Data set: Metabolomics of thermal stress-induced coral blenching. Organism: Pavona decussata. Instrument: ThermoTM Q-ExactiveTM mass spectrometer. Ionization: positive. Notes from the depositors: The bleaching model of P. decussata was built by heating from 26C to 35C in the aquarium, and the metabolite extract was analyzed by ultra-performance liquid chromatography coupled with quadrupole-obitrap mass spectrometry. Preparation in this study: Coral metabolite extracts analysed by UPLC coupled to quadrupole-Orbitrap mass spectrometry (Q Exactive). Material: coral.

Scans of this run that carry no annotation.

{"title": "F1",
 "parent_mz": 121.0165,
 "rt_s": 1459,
 "mass_to_charge": [60.9582, 84.9601, 88.9529, 88.9907, 91.0542, 93.0701, 97.0077, 102.9703, 104.9484, 106.0043, 106.9634, 107.0010, 111.0234, 121.0165],
 "relInt": [7, 28, 100, 9, 4, 6, 13, 5, 8, 20, 29, 45, 10, 10]}

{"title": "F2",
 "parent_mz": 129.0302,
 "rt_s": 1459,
 "mass_to_charge": [55.0549, 69.0704, 83.0858, 88.9528, 99.0035, 100.0248, 105.0035, 113.0190, 115.0147, 116.9720, 118.0348, 123.0138, 127.0345, 129.0302],
 "relInt": [4, 10, 4, 5, 4, 3, 5, 33, 100, 4, 2, 2, 27, 5]}

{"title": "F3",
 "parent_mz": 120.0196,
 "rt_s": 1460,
 "mass_to_charge": [68.9827, 84.9600, 86.9560, 86.9931, 87.9939, 88.9529, 91.0243, 91.0546, 105.0035, 106.0043, 106.9633, 107.0010, 111.0236, 120.0197],
 "relInt": [8, 10, 10, 22, 5, 38, 6, 27, 100, 34, 10, 18, 7, 11]}

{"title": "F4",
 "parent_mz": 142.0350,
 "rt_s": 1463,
 "mass_to_charge": [72.9376, 84.9601, 86.9931, 90.9481, 100.0246, 105.0035, 113.0191, 113.9638, 118.0350, 119.0191, 123.0140, 127.0345, 128.0193, 131.9743],
 "relInt": [19, 22, 14, 12, 58, 52, 25, 35, 33, 11, 18, 16, 100, 23]}

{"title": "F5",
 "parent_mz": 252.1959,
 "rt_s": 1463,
 "mass_to_charge": [53.9533, 84.9596, 95.0859, 154.9417, 172.9521, 190.9624, 197.9837, 198.9680, 210.9679, 216.9796, 228.9784, 246.9889],
 "relInt": [2, 2, 3, 11, 32, 23, 3, 11, 47, 7, 100, 10]}

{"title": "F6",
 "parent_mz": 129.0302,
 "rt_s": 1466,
 "mass_to_charge": [55.0549, 69.0704, 73.0651, 83.0858, 88.9528, 99.0035, 100.0244, 105.0035, 113.0190, 115.0146, 116.9719, 118.9674, 127.0345, 129.0297],
 "relInt": [3, 10, 2, 5, 4, 3, 3, 4, 30, 100, 3, 2, 24, 4]}

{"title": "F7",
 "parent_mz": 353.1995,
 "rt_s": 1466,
 "mass_to_charge": [57.0705, 71.0859, 84.9600, 86.0969, 102.9704, 104.1071, 120.9809, 241.1106, 259.1214, 277.1317, 321.2097, 339.2202, 340.2238, 353.1995],
 "relInt": [3, 3, 71, 4, 17, 2, 5, 2, 9, 9, 7, 25, 3, 100]}

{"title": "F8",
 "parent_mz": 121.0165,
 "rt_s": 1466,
 "mass_to_charge": [56.9655, 60.9581, 75.9454, 84.9602, 88.9529, 88.9907, 93.0701, 97.0078, 104.9483, 106.0045, 106.9635, 107.0011, 111.0232, 121.0166],
 "relInt": [5, 14, 6, 24, 100, 9, 6, 7, 6, 21, 30, 49, 15, 15]}

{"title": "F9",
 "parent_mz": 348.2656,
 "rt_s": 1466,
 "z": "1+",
 "mass_to_charge": [57.0704, 67.0545, 71.0858, 79.9224, 81.0701, 91.0550, 95.0157, 95.0859, 121.1011, 133.1013, 149.1316],
 "relInt": [82, 45, 51, 40, 100, 36, 36, 84, 41, 43, 38]}

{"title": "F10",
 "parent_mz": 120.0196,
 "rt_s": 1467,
 "mass_to_charge": [68.9826, 84.9601, 86.9561, 86.9931, 87.9936, 88.9528, 88.9906, 91.0241, 91.0545, 105.0034, 106.0043, 106.9636, 107.0011, 120.0201],
 "relInt": [7, 13, 7, 20, 7, 35, 6, 6, 23, 100, 31, 6, 13, 6]}

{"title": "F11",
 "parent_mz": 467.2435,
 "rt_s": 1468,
 "mass_to_charge": [51.9134, 51.9161, 71.0858, 81.0701, 95.0856, 155.0101, 294.3152, 295.3188, 312.3257, 313.3295, 392.2893, 448.3182, 449.3209, 467.2437],
 "relInt": [2, 6, 2, 2, 2, 4, 46, 9, 19, 5, 4, 9, 3, 100]}

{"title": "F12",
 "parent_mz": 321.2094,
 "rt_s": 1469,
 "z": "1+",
 "mass_to_charge": [53.9015, 56.9653, 57.0703, 65.8971, 110.9773, 134.9290, 286.0812, 306.7264, 321.2096],
 "relInt": [1, 3, 1, 1, 1, 1, 1, 1, 100]}

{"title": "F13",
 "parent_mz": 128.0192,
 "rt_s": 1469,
 "mass_to_charge": [69.0704, 83.0858, 84.9600, 86.9561, 97.0077, 99.0034, 100.0245, 105.0033, 113.0190, 115.0147, 116.9719, 118.0349, 123.0136, 128.0191],
 "relInt": [6, 5, 6, 5, 4, 15, 9, 12, 72, 100, 8, 7, 5, 12]}

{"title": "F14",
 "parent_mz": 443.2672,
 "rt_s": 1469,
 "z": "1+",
 "mass_to_charge": [149.0126, 323.2249, 341.2359, 342.2396, 359.2465, 360.2509, 397.2623, 415.2722, 443.2676],
 "relInt": [3, 20, 100, 9, 66, 5, 19, 7, 27]}

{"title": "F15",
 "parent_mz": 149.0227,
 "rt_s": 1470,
 "mass_to_charge": [56.9654, 84.9600, 102.9704, 105.9632, 111.0234, 120.9808, 121.0285, 138.9913, 149.0233],
 "relInt": [2, 100, 27, 4, 3, 13, 3, 2, 21]}

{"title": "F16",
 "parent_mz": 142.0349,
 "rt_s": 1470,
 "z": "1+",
 "mass_to_charge": [72.9375, 84.9600, 86.9930, 90.9480, 100.0245, 105.0034, 113.0190, 113.9638, 118.0350, 119.0190, 123.0139, 127.0345, 128.0192, 131.9742],
 "relInt": [18, 18, 14, 11, 51, 50, 24, 33, 30, 13, 18, 16, 100, 25]}

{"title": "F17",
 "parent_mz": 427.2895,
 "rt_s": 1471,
 "mass_to_charge": [161.0294, 162.0307, 179.0398, 197.0116, 213.0065, 214.9854, 229.0013, 247.0118, 265.0738, 279.0893, 281.0689, 297.0631, 361.2793, 427.2910],
 "relInt": [100, 8, 8, 8, 9, 6, 25, 11, 14, 9, 11, 9, 7, 19]}

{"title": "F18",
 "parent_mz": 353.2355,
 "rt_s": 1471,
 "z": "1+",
 "mass_to_charge": [57.0704, 66.9356, 69.0703, 84.9601, 103.0754, 259.1221, 321.2098, 322.2142, 324.2449, 325.2408, 339.2206, 340.2237, 342.2552, 343.2534],
 "relInt": [4, 3, 2, 7, 3, 2, 30, 3, 2, 3, 100, 14, 8, 8]}

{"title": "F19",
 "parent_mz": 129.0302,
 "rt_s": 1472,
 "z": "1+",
 "mass_to_charge": [55.0549, 69.0704, 83.0859, 88.9530, 99.0037, 100.0245, 105.0036, 113.0191, 115.0148, 116.9721, 118.9674, 127.0346, 129.0303],
 "relInt": [3, 9, 4, 4, 4, 2, 3, 33, 100, 4, 2, 27, 4]}

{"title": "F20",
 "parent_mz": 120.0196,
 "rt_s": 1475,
 "mass_to_charge": [68.9825, 84.9601, 86.9561, 86.9930, 87.9561, 87.9939, 88.9529, 91.0240, 91.0546, 105.0035, 106.0042, 106.9634, 107.0008, 120.0200],
 "relInt": [7, 11, 6, 19, 5, 5, 39, 5, 23, 100, 34, 9, 12, 9]}

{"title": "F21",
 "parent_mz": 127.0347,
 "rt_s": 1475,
 "mass_to_charge": [56.9655, 84.9601, 85.9633, 97.0080, 99.0035, 100.0244, 102.9705, 105.0035, 109.1012, 111.0237, 113.0191, 116.9721, 120.9810, 127.0346],
 "relInt": [7, 100, 4, 3, 12, 3, 28, 5, 5, 3, 49, 7, 14, 20]}

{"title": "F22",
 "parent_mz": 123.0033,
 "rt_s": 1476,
 "mass_to_charge": [58.9539, 78.9976, 79.0547, 81.0702, 95.0858, 97.0079, 99.0036, 111.0234, 113.0191, 117.0139],
 "relInt": [5, 5, 4, 4, 2, 38, 100, 19, 91, 6]}

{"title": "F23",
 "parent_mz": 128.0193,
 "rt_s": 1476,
 "mass_to_charge": [69.0702, 84.9599, 86.9561, 97.0079, 99.0035, 100.0245, 105.0035, 109.1014, 113.0191, 115.0147, 116.9720, 118.0350, 123.0139, 128.0193],
 "relInt": [6, 4, 5, 5, 15, 10, 12, 5, 73, 100, 10, 9, 6, 14]}

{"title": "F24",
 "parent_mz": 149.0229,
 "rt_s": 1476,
 "mass_to_charge": [56.9654, 84.9601, 102.9705, 105.9632, 111.0235, 120.9809, 125.0026, 138.9913, 149.0233],
 "relInt": [3, 100, 28, 5, 3, 15, 2, 2, 9]}

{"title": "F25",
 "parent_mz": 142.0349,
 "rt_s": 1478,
 "mass_to_charge": [72.9376, 84.9600, 86.9930, 90.9480, 100.0246, 105.0035, 113.0191, 113.9639, 118.0350, 119.0190, 123.0140, 127.0347, 128.0193, 131.9742],
 "relInt": [15, 18, 10, 10, 50, 51, 25, 29, 31, 13, 16, 12, 100, 21]}

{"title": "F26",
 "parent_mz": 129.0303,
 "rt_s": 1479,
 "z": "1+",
 "mass_to_charge": [55.0548, 69.0704, 83.0858, 88.9531, 99.0034, 100.0246, 105.0035, 113.0190, 115.0147, 116.9720, 117.9799, 118.9674, 127.0346, 129.0298],
 "relInt": [3, 7, 3, 3, 4, 2, 5, 30, 100, 4, 2, 2, 28, 4]}

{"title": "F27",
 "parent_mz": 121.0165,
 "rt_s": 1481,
 "mass_to_charge": [60.9581, 75.9452, 84.9601, 88.9529, 88.9906, 93.0700, 97.0078, 102.9703, 106.0043, 106.9634, 107.0010, 107.0532, 111.0234, 121.0164],
 "relInt": [12, 4, 17, 100, 5, 6, 10, 6, 19, 28, 31, 3, 10, 8]}

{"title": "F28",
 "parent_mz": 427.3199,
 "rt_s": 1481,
 "mass_to_charge": [57.0706, 69.0704, 71.0861, 81.0702, 83.0859, 85.1014, 86.0965, 109.1013, 125.1328, 267.1744, 285.1845, 299.2372, 409.3064, 427.3184],
 "relInt": [40, 100, 18, 15, 24, 13, 15, 13, 18, 51, 14, 13, 18, 82]}

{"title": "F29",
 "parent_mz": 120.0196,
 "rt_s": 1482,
 "mass_to_charge": [60.9583, 68.9826, 84.9601, 86.9562, 86.9930, 87.9562, 87.9937, 88.9529, 91.0545, 105.0035, 106.0042, 106.9634, 107.0009, 120.0202],
 "relInt": [7, 8, 10, 7, 22, 7, 6, 47, 20, 100, 38, 18, 13, 8]}

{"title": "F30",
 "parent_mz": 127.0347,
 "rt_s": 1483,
 "mass_to_charge": [56.9654, 57.9354, 84.9601, 85.9635, 97.0080, 99.0036, 100.0244, 102.9705, 105.0035, 109.1016, 113.0191, 116.9721, 120.9810, 127.0346],
 "relInt": [8, 3, 100, 5, 3, 12, 3, 28, 5, 3, 50, 6, 15, 18]}

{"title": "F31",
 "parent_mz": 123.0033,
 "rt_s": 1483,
 "mass_to_charge": [58.9539, 78.9975, 79.0544, 81.0702, 97.0079, 99.0035, 108.9903, 111.0235, 113.0191, 117.0138],
 "relInt": [6, 4, 4, 3, 37, 100, 3, 20, 95, 4]}

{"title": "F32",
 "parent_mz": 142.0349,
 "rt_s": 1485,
 "mass_to_charge": [72.9375, 84.9601, 86.9931, 90.9480, 100.0246, 105.0035, 113.0191, 113.9638, 118.0350, 119.0190, 123.0139, 127.0346, 128.0193, 131.9742],
 "relInt": [16, 17, 12, 11, 50, 48, 23, 30, 31, 12, 19, 14, 100, 19]}

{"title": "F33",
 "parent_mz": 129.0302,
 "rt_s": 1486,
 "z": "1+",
 "mass_to_charge": [55.0547, 69.0703, 83.0859, 88.9530, 99.0035, 100.0248, 105.0035, 113.0190, 115.0147, 116.9719, 123.0139, 127.0345, 129.0298],
 "relInt": [3, 9, 3, 4, 3, 3, 4, 30, 100, 3, 2, 27, 4]}

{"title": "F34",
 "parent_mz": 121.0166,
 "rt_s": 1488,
 "mass_to_charge": [60.9583, 67.0227, 67.0265, 84.9601, 88.9529, 88.9906, 93.0704, 97.0077, 102.9703, 106.0042, 106.9633, 107.0011, 111.0235, 121.0163],
 "relInt": [18, 6, 8, 24, 100, 8, 6, 13, 9, 21, 33, 51, 14, 10]}

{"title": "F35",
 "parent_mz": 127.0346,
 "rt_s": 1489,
 "mass_to_charge": [56.9654, 57.9354, 84.9601, 85.9634, 97.0080, 99.0035, 100.0246, 102.9705, 105.0035, 109.1013, 113.0191, 116.9722, 120.9810, 127.0346],
 "relInt": [8, 4, 100, 5, 4, 11, 4, 30, 5, 4, 56, 6, 16, 20]}

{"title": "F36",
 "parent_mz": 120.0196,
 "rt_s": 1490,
 "mass_to_charge": [60.9581, 68.9826, 84.9600, 86.9560, 86.9930, 87.9562, 87.9938, 88.9528, 91.0547, 105.0035, 106.0041, 106.9631, 107.0010, 120.0197],
 "relInt": [8, 8, 10, 6, 19, 6, 8, 43, 23, 100, 32, 11, 13, 8]}

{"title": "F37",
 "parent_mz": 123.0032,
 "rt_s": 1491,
 "mass_to_charge": [58.9539, 67.0548, 78.9974, 79.0546, 80.9930, 81.0702, 95.0090, 97.0079, 99.0035, 108.9904, 111.0234, 113.0190, 117.0137],
 "relInt": [5, 3, 4, 3, 2, 5, 2, 40, 100, 5, 22, 99, 4]}

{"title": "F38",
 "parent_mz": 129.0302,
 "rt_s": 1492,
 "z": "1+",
 "mass_to_charge": [55.0550, 69.0704, 83.0860, 88.9529, 99.0036, 100.0247, 105.0035, 113.0191, 115.0147, 116.9721, 127.0346, 129.0303],
 "relInt": [3, 9, 2, 4, 3, 2, 4, 33, 100, 4, 26, 4]}

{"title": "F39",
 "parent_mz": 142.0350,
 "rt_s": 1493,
 "mass_to_charge": [72.9376, 84.9601, 86.9931, 90.9481, 100.0246, 105.0036, 113.0191, 113.9638, 118.0350, 119.0190, 123.0140, 127.0347, 128.0193, 131.9743],
 "relInt": [14, 22, 13, 9, 52, 45, 20, 26, 30, 10, 15, 11, 100, 21]}

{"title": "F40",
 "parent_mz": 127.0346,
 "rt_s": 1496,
 "mass_to_charge": [56.9654, 57.9353, 84.9600, 85.9634, 97.0079, 99.0034, 102.9704, 105.0033, 109.1014, 111.0232, 113.0190, 116.9721, 120.9809, 127.0345],
 "relInt": [10, 4, 100, 5, 3, 13, 27, 3, 5, 3, 51, 6, 14, 20]}

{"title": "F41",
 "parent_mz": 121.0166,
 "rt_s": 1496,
 "mass_to_charge": [60.9583, 70.9804, 84.9598, 87.9937, 88.9529, 88.9904, 97.0077, 102.9706, 104.9482, 106.0043, 106.9634, 107.0010, 111.0234, 121.0162],
 "relInt": [16, 5, 20, 5, 100, 6, 9, 5, 9, 16, 26, 44, 15, 14]}

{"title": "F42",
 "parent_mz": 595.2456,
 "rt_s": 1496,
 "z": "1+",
 "mass_to_charge": [201.0070, 246.9589, 264.9686, 282.9793, 300.9897, 313.2048, 331.2150, 357.0166, 369.2307, 375.0266, 387.2425, 535.2248, 577.2386, 595.2455],
 "relInt": [3, 2, 7, 21, 15, 5, 5, 2, 6, 3, 2, 4, 3, 100]}

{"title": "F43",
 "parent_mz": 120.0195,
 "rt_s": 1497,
 "mass_to_charge": [60.9582, 68.9825, 84.9602, 86.9561, 86.9930, 87.9939, 88.9529, 91.0241, 91.0546, 105.0035, 106.0042, 106.9632, 107.0012, 120.0200],
 "relInt": [5, 9, 13, 5, 22, 7, 29, 6, 24, 100, 37, 10, 14, 9]}

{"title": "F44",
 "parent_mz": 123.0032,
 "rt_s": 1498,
 "mass_to_charge": [58.9538, 78.9974, 79.0544, 80.9931, 81.0702, 97.0079, 99.0035, 108.9904, 111.0234, 113.0191, 117.0137],
 "relInt": [3, 4, 4, 3, 4, 37, 99, 4, 23, 100, 4]}

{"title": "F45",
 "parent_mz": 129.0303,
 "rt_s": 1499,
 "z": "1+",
 "mass_to_charge": [55.0548, 69.0704, 83.0858, 88.9529, 99.0035, 100.0244, 105.0035, 113.0191, 115.0147, 116.9719, 118.9675, 127.0346, 129.0300],
 "relInt": [3, 8, 3, 4, 4, 2, 5, 31, 100, 3, 2, 27, 4]}

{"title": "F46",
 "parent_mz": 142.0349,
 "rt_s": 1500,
 "mass_to_charge": [72.9376, 84.9600, 86.9930, 90.9480, 100.0246, 105.0035, 113.0190, 113.9638, 118.0351, 119.0190, 123.0139, 127.0346, 128.0193, 131.9741],
 "relInt": [15, 15, 11, 10, 51, 47, 25, 26, 30, 12, 17, 17, 100, 19]}

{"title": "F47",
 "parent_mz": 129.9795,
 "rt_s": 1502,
 "mass_to_charge": [55.0549, 56.9654, 69.0703, 84.9600, 88.9529, 99.0034, 102.9705, 106.9632, 113.0190, 115.0147, 116.9720, 117.9799, 120.9809, 127.0345],
 "relInt": [5, 7, 13, 83, 13, 4, 22, 4, 33, 100, 15, 4, 15, 26]}

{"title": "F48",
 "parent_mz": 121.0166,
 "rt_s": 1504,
 "mass_to_charge": [56.9653, 60.9583, 84.9601, 87.9941, 88.9530, 88.9908, 93.0702, 97.0077, 102.9705, 106.0044, 106.9634, 107.0011, 111.0236, 121.0164],
 "relInt": [4, 14, 32, 5, 100, 8, 6, 11, 10, 17, 34, 47, 12, 12]}

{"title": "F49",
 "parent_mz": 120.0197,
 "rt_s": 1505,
 "mass_to_charge": [60.9581, 68.9826, 84.9599, 86.9560, 86.9932, 87.9938, 88.9529, 91.0244, 91.0544, 105.0034, 106.0042, 106.9632, 107.0013, 120.0202],
 "relInt": [8, 7, 9, 9, 22, 8, 44, 6, 24, 100, 34, 15, 13, 8]}

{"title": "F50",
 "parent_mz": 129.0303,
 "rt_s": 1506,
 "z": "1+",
 "mass_to_charge": [55.0548, 69.0703, 83.0860, 88.9529, 99.0034, 100.0247, 105.0035, 113.0190, 115.0147, 116.9720, 118.9673, 127.0345, 129.0302],
 "relInt": [3, 9, 3, 5, 4, 3, 4, 33, 100, 3, 2, 25, 5]}

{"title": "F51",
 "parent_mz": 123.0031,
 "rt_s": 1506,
 "mass_to_charge": [58.9539, 67.0548, 78.9974, 79.0546, 80.9932, 81.0701, 97.0078, 99.0035, 108.9903, 111.0233, 113.0190, 117.0138],
 "relInt": [6, 2, 3, 3, 3, 5, 34, 100, 4, 22, 99, 2]}

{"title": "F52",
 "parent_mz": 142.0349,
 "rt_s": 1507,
 "mass_to_charge": [72.9375, 84.9600, 86.9930, 90.9480, 100.0245, 105.0034, 113.0190, 113.9637, 118.0350, 119.0189, 123.0139, 127.0345, 128.0192, 131.9742],
 "relInt": [15, 15, 12, 9, 47, 46, 23, 28, 28, 12, 18, 14, 100, 18]}

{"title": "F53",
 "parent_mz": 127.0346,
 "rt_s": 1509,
 "mass_to_charge": [56.9654, 57.9354, 84.9601, 85.9634, 97.0078, 99.0036, 102.9705, 105.0035, 109.1014, 111.0232, 113.0191, 116.9721, 120.9809, 127.0345],
 "relInt": [9, 4, 100, 4, 4, 11, 28, 3, 4, 3, 48, 6, 14, 19]}

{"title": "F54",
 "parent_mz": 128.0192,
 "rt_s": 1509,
 "mass_to_charge": [51.9406, 69.0705, 84.9601, 86.9561, 97.0081, 99.0035, 100.0246, 105.0036, 111.0232, 113.0191, 115.0147, 116.9722, 118.0349, 128.0193],
 "relInt": [4, 7, 7, 5, 5, 20, 10, 13, 4, 77, 100, 10, 8, 11]}

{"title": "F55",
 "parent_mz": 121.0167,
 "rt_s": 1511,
 "mass_to_charge": [60.9582, 84.9601, 87.9936, 88.9529, 88.9905, 93.0700, 97.0082, 102.9706, 104.9482, 106.0044, 106.9634, 107.0011, 111.0235, 121.0162],
 "relInt": [14, 21, 4, 100, 7, 6, 11, 5, 4, 18, 31, 42, 14, 10]}

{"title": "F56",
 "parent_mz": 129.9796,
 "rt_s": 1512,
 "mass_to_charge": [55.0548, 56.9654, 69.0704, 84.9601, 88.9529, 99.0034, 102.9705, 106.9632, 113.0191, 115.0147, 116.9721, 117.9800, 120.9808, 127.0345],
 "relInt": [5, 6, 12, 79, 13, 5, 20, 5, 31, 100, 11, 3, 11, 25]}

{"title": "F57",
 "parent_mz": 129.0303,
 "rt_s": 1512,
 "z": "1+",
 "mass_to_charge": [55.0548, 69.0704, 83.0857, 88.9529, 99.0034, 100.0244, 105.0035, 113.0190, 115.0147, 116.9719, 118.0351, 127.0345, 129.0300],
 "relInt": [3, 7, 4, 5, 4, 3, 4, 32, 100, 4, 2, 26, 5]}

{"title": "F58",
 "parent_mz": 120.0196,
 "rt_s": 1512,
 "mass_to_charge": [60.9581, 68.9826, 84.9601, 86.9560, 86.9930, 87.9562, 87.9938, 88.9529, 91.0544, 105.0035, 106.0042, 106.9633, 107.0010, 120.0195],
 "relInt": [7, 8, 12, 9, 27, 7, 8, 41, 23, 100, 36, 9, 17, 7]}

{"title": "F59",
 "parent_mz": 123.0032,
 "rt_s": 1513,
 "mass_to_charge": [58.9538, 78.9974, 79.0547, 80.9933, 81.0700, 97.0078, 99.0035, 108.9903, 111.0234, 113.0190, 117.0137],
 "relInt": [7, 4, 4, 4, 3, 41, 100, 2, 22, 97, 4]}

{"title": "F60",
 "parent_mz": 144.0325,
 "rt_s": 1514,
 "mass_to_charge": [57.9354, 75.9458, 84.9601, 93.9561, 102.9565, 102.9705, 114.9564, 115.9643, 116.9721, 117.9800, 120.9809, 130.0167, 132.9668, 133.9747],
 "relInt": [8, 8, 67, 7, 6, 19, 18, 12, 100, 30, 11, 9, 20, 7]}
